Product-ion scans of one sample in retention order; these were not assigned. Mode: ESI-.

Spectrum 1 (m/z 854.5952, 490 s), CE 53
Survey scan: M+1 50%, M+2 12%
{"peaks": [[72.8757, 11], [78.9595, 100], [91.9907, 84], [198.9013, 12], [216.0507, 11], [283.2652, 19], [308.7900, 11], [483.5110, 13], [484.7222, 12], [501.7589, 11], [503.7750, 15], [594.4434, 14], [750.0273, 13], [780.4370, 13], [795.5712, 15]]}

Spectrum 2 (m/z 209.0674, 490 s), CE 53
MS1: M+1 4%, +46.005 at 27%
{"peaks": [[81.0143, 36], [84.0504, 44], [91.9890, 100], [91.9949, 80], [135.0092, 48]]}

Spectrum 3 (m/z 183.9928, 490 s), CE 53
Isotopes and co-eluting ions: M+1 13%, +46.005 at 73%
{"peaks": [[52.3176, 26], [68.9961, 100], [69.9994, 75], [91.9900, 44], [106.2260, 28], [106.6500, 30], [138.7346, 31]]}

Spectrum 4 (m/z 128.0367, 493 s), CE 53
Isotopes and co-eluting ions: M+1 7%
{"peaks": [[62.0449, 11], [91.9926, 99], [96.9425, 14], [128.0368, 100]]}

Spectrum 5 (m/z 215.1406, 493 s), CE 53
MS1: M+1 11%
{"peaks": [[67.1456, 30], [67.1493, 37], [67.2565, 30], [105.0118, 34], [112.8141, 34], [121.4520, 38], [125.8632, 45], [215.1415, 100]]}

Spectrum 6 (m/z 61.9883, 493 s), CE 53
{"peaks": [[61.9884, 100]]}

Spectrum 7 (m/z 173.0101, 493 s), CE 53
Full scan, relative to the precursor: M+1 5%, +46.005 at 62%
{"peaks": [[71.0144, 41], [77.0263, 30], [83.8741, 29], [91.9896, 100], [112.9895, 43]]}

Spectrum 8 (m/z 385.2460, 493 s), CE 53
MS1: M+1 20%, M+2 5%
{"peaks": [[74.8943, 22], [91.9926, 100], [243.0702, 27], [306.3325, 23], [385.2472, 36]]}

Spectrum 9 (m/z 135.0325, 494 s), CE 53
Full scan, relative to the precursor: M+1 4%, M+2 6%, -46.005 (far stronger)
{"peaks": [[65.0147, 39], [66.0098, 26], [66.9986, 17], [83.0107, 21], [89.0252, 20], [91.9924, 21], [92.0261, 89], [92.9911, 21], [135.0324, 100]]}

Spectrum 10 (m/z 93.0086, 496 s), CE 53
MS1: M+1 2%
{"peaks": [[51.3184, 57], [51.4158, 68], [51.4739, 59], [56.4244, 74], [66.9650, 70], [81.2198, 100]]}

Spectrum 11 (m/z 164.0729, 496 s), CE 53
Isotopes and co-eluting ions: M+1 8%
{"peaks": [[72.0094, 50], [91.9905, 50], [147.0464, 100], [164.0732, 58]]}

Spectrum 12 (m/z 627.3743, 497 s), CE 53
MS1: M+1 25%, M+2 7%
{"peaks": [[74.9880, 14], [91.9917, 100], [148.8567, 14], [160.8733, 12], [183.1504, 12], [227.1419, 34], [300.1970, 14], [300.2707, 13], [527.0854, 15], [529.4135, 13], [627.3738, 81]]}

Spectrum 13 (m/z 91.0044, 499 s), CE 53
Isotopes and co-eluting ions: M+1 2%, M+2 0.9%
{"peaks": [[51.9912, 65], [54.9276, 73], [66.0966, 85], [66.9430, 70], [70.8933, 93], [71.9716, 88], [73.0008, 80], [76.1032, 100], [81.0320, 89], [82.9852, 82]]}

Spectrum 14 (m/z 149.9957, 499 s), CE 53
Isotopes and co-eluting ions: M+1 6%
{"peaks": [[64.9905, 63], [91.9900, 100], [130.1431, 77]]}

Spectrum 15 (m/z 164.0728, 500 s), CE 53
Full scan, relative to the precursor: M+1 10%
{"peaks": [[58.3619, 21], [72.0094, 34], [81.6088, 22], [91.9916, 41], [93.3489, 23], [94.5129, 25], [99.3065, 24], [137.3852, 24], [141.6200, 26], [148.0499, 100]]}

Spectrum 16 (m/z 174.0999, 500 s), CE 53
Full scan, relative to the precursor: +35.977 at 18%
{"peaks": [[75.0135, 61], [91.9924, 24], [145.0600, 21], [156.0772, 100], [174.1009, 100]]}

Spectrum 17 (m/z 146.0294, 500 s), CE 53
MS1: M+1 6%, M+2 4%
{"peaks": [[52.1986, 44], [60.2995, 41], [73.2486, 48], [79.3008, 44], [83.2351, 47], [91.9925, 100], [93.4914, 53], [108.9830, 48]]}

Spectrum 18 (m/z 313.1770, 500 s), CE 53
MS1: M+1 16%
{"peaks": [[57.0200, 36], [60.0714, 35], [91.9886, 79], [91.9936, 70], [120.1015, 44], [160.8830, 43], [164.0724, 100]]}

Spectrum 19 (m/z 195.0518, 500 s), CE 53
{"peaks": [[81.9886, 82], [88.5760, 72], [127.3930, 87], [131.2527, 74], [152.0037, 100]]}

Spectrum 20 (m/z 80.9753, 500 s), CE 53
{"peaks": [[54.7627, 96], [65.5127, 100], [68.1086, 97], [73.9106, 100]]}

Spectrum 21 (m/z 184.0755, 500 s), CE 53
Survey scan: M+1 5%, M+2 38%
{"peaks": [[68.9959, 100], [69.9991, 38], [81.1051, 33], [82.9118, 31], [91.9926, 53]]}

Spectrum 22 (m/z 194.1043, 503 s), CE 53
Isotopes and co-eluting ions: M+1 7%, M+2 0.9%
{"peaks": [[62.2056, 56], [69.3521, 49], [72.8180, 54], [75.5353, 52], [91.9928, 100], [148.8000, 56]]}

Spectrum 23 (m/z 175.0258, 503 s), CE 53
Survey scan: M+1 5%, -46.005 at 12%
{"peaks": [[87.0096, 78], [91.9875, 62], [91.9939, 100], [115.0050, 25], [171.0312, 22]]}

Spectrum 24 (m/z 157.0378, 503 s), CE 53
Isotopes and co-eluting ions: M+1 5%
{"peaks": [[58.7869, 45], [78.6264, 47], [86.4199, 50], [91.9915, 100], [97.0056, 92], [111.9949, 52], [136.2343, 51], [140.5710, 47]]}

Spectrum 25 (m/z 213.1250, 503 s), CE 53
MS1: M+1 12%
{"peaks": [[59.3993, 32], [70.5135, 33], [87.1776, 37], [91.9909, 100], [95.1228, 35], [96.6018, 35], [133.3679, 36], [213.1252, 60]]}

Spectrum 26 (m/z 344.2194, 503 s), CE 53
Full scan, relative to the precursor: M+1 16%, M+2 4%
{"peaks": [[54.8812, 15], [59.7414, 17], [65.8635, 15], [67.1612, 15], [74.0251, 18], [91.9873, 25], [91.9935, 100], [99.5305, 20], [164.7759, 21], [208.5809, 21]]}

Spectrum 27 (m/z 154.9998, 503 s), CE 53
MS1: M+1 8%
{"peaks": [[52.4453, 66], [55.0190, 100], [118.6633, 95], [150.9916, 79]]}

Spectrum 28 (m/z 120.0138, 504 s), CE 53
{"peaks": [[56.9148, 15], [57.6407, 13], [60.2161, 12], [67.5369, 15], [70.9833, 13], [74.4684, 13], [79.1358, 13], [81.3141, 16], [88.5803, 16], [91.9926, 100]]}

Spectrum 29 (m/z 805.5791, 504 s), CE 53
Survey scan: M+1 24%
{"peaks": [[78.9595, 100], [91.9875, 41], [91.9938, 82], [96.1332, 18], [113.9310, 20], [302.0613, 21], [332.9680, 21], [394.3129, 23], [745.5688, 30], [805.5886, 28]]}

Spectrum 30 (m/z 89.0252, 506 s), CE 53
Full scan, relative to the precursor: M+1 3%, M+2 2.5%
{"peaks": [[58.3382, 2], [61.2490, 2], [71.0140, 5], [74.3514, 2], [89.0251, 100]]}

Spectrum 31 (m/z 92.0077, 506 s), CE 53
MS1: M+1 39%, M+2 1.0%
{"peaks": [[50.4630, 70], [55.2826, 90], [62.4956, 81], [86.7027, 100]]}

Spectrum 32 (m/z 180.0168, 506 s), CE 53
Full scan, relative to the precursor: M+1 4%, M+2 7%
{"peaks": [[74.0141, 22], [79.9755, 22], [91.9902, 44], [92.9846, 100]]}

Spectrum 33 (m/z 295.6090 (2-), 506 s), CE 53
{"peaks": [[79.9579, 63], [80.9658, 7], [91.9906, 18], [96.9612, 100], [124.0089, 5], [295.6095, 6], [494.2605, 15]]}

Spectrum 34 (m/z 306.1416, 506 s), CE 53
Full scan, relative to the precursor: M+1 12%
{"peaks": [[71.0255, 24], [91.9889, 37], [91.9944, 39], [97.0054, 100], [114.0330, 43], [126.1059, 21], [231.2799, 19]]}

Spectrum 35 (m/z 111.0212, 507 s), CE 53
{"peaks": [[58.9936, 39], [91.9930, 42], [101.0811, 33], [101.1131, 33], [108.0948, 39], [111.0217, 100]]}

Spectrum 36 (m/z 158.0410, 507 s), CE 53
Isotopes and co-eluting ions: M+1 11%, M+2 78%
{"peaks": [[54.8436, 23], [55.8443, 23], [84.0267, 25], [91.9931, 100], [98.0087, 31], [114.8035, 28]]}

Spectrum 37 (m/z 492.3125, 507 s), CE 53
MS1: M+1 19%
{"peaks": [[91.9919, 100], [133.9144, 22], [149.1208, 26], [206.2113, 23], [449.8615, 25], [464.6905, 24], [477.6599, 24]]}

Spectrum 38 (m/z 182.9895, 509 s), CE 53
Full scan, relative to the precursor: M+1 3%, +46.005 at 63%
{"peaks": [[68.9959, 100], [112.9870, 25]]}

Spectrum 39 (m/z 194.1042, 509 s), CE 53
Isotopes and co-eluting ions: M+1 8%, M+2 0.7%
{"peaks": [[59.0141, 72], [66.9141, 40], [68.0168, 39], [91.9894, 100]]}

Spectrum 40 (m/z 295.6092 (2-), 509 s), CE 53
{"peaks": [[79.9578, 74], [80.9656, 4], [91.9928, 5], [96.9611, 100], [106.9820, 5], [295.6079, 4], [456.3090, 4], [494.2590, 11], [495.2649, 7]]}

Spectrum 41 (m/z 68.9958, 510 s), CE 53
{"peaks": [[52.2502, 100]]}

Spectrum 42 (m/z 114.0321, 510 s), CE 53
{"peaks": [[51.2424, 15], [62.4478, 17], [75.6670, 17], [78.0681, 15], [83.1287, 17], [86.4191, 16], [91.9916, 100], [114.0321, 24]]}

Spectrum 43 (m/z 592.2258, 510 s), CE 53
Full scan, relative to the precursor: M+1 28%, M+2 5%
{"peaks": [[50.9512, 4], [60.9290, 4], [79.9578, 100], [80.9658, 18], [91.9939, 18], [106.9823, 12], [512.2701, 62], [592.2261, 17]]}

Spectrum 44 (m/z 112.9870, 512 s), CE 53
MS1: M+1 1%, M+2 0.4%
{"peaks": [[68.9959, 100]]}

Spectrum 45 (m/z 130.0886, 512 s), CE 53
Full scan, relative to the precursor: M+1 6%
{"peaks": [[51.6778, 4], [60.2968, 3], [99.9644, 4], [130.0887, 100]]}

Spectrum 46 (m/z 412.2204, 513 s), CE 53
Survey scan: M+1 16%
{"peaks": [[50.9129, 13], [58.0299, 51], [60.9058, 13], [72.1006, 13], [73.0414, 20], [87.0571, 62], [91.9920, 17], [125.9595, 14], [145.0992, 28], [187.1103, 59], [214.1570, 32], [271.9291, 16], [281.9178, 16], [365.2747, 17], [412.2227, 100]]}

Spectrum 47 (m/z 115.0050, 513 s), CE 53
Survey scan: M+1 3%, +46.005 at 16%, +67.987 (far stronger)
{"peaks": [[71.0141, 76], [74.0061, 49], [86.0531, 42], [91.9925, 100]]}

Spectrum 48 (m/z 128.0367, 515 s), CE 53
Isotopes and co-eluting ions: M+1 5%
{"peaks": [[66.0999, 8], [71.0829, 7], [91.9915, 30], [128.0368, 100]]}

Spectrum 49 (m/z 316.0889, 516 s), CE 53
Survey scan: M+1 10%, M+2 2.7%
{"peaks": [[61.9883, 100], [91.9915, 4]]}

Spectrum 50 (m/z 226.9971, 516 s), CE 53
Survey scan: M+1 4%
{"peaks": [[71.0141, 100], [91.9925, 88], [112.9897, 92], [139.0424, 46]]}

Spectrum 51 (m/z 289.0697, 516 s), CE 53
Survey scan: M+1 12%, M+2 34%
{"peaks": [[58.9316, 47], [79.9582, 48], [91.9934, 100], [147.1379, 55], [178.1236, 45], [186.0057, 55]]}

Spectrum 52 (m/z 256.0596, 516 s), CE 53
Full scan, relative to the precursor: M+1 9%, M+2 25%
{"peaks": [[50.5717, 78], [61.0582, 74], [67.7544, 97], [70.2080, 94], [71.4888, 100], [107.7630, 86], [119.6382, 86], [137.8704, 83], [251.1913, 88]]}

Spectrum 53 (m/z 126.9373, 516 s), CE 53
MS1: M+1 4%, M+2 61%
{"peaks": [[57.1216, 18], [70.5676, 16], [82.9466, 100], [89.8794, 20], [99.2385, 20], [107.5965, 19], [125.1767, 21]]}

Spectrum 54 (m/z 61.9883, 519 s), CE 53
{"peaks": [[61.9884, 100]]}

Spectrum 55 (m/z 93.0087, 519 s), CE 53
{"peaks": [[51.8991, 55], [65.0147, 100], [70.9378, 56], [81.9929, 49], [93.0103, 95]]}

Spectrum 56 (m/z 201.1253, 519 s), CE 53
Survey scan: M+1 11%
{"peaks": [[61.9804, 18], [61.9887, 19], [74.0581, 20], [130.0885, 31], [133.8289, 17], [157.1359, 55], [201.1255, 100]]}

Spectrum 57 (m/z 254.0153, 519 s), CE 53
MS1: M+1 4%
{"peaks": [[61.9883, 100], [156.9186, 4]]}

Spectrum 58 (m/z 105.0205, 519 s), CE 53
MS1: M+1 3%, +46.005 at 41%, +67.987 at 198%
{"peaks": [[59.0138, 30], [72.9935, 37], [75.0092, 22], [91.9910, 59], [105.0207, 100]]}

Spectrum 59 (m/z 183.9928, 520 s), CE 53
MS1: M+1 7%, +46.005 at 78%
{"peaks": [[68.9958, 100], [69.9995, 39], [90.0597, 11], [91.9918, 20], [112.9186, 12], [112.9874, 22], [113.9903, 23]]}

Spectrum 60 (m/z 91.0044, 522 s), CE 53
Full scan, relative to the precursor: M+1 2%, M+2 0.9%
{"peaks": [[51.3591, 73], [55.9232, 80], [56.4394, 63], [64.5484, 71], [69.3596, 77], [71.6800, 78], [79.0955, 71], [86.7061, 100]]}

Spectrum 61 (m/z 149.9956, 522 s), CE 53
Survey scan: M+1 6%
{"peaks": [[52.0739, 56], [56.0484, 55], [77.9476, 61], [91.9926, 72], [106.0057, 81], [149.9954, 100]]}

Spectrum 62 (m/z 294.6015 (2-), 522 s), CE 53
{"peaks": [[50.0996, 5], [79.9578, 62], [80.3261, 5], [91.9874, 10], [91.9936, 23], [96.9610, 100], [107.0946, 5], [109.2810, 5], [128.5039, 5], [131.4253, 5], [141.1039, 5], [224.5655, 6], [292.0013, 8], [492.2416, 28], [552.1472, 6]]}

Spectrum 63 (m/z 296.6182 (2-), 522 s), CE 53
{"peaks": [[54.4148, 12], [65.9422, 13], [77.6043, 14], [79.9576, 84], [81.7629, 15], [83.5110, 16], [86.7089, 18], [91.9894, 42], [95.6163, 15], [96.9613, 100], [127.1972, 16], [296.6202, 24], [341.2764, 17], [354.3378, 16], [460.3565, 19], [583.7130, 20]]}

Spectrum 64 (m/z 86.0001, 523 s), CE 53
{"peaks": [[57.3930, 21], [59.9252, 20], [86.0004, 100]]}

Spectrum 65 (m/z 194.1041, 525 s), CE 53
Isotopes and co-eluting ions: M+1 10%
{"peaks": [[56.9627, 12], [76.8733, 12], [91.9905, 100], [100.0339, 18]]}

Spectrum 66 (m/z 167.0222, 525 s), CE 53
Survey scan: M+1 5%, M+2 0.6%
{"peaks": [[69.0093, 55], [97.0254, 46], [120.9825, 37], [125.0203, 100], [134.0864, 41]]}

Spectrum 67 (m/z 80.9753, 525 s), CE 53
{"peaks": [[52.8159, 88], [60.1693, 100]]}

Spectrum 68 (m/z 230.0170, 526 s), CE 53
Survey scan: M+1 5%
{"peaks": [[61.9883, 36], [68.9959, 100], [69.0097, 14], [69.9993, 36], [82.9758, 10], [91.9929, 27], [112.9871, 17], [113.9905, 14], [124.0163, 10], [167.0222, 56]]}

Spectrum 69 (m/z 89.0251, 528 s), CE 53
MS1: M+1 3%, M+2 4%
{"peaks": [[71.0141, 5], [73.9557, 2], [85.0620, 2], [89.0251, 100]]}

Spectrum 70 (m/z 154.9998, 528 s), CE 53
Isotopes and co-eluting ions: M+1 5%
{"peaks": [[55.0191, 100], [66.0741, 21], [70.8198, 21], [71.7290, 21], [99.7706, 22], [127.1123, 24]]}

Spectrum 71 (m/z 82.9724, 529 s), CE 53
{"peaks": [[69.5940, 100], [73.8803, 95]]}

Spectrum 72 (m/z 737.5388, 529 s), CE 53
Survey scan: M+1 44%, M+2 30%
{"peaks": [[78.9594, 100]]}

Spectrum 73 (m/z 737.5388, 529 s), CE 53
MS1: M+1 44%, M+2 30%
{"peaks": [[78.9594, 100], [91.9906, 5]]}

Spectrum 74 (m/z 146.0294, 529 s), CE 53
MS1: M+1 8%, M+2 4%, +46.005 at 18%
{"peaks": [[57.7133, 13], [89.2449, 13], [91.9916, 100], [96.0292, 12], [97.8289, 13], [100.2915, 14], [134.3008, 15]]}

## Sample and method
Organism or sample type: Mus musculus
Acquired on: Thermo Q Exactive Orbitrap
Study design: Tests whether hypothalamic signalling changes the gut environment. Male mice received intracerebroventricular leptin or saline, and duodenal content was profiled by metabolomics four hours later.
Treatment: vehicle (saline)
Material: duodenum intestinal content
Time: 4 h after injection
Sample: treatment group: Vehicle; chromatography: HILIC; Merck SeQuant ZIC-HILIC (150 x 2.1 mm, 5 µm)
Dataset: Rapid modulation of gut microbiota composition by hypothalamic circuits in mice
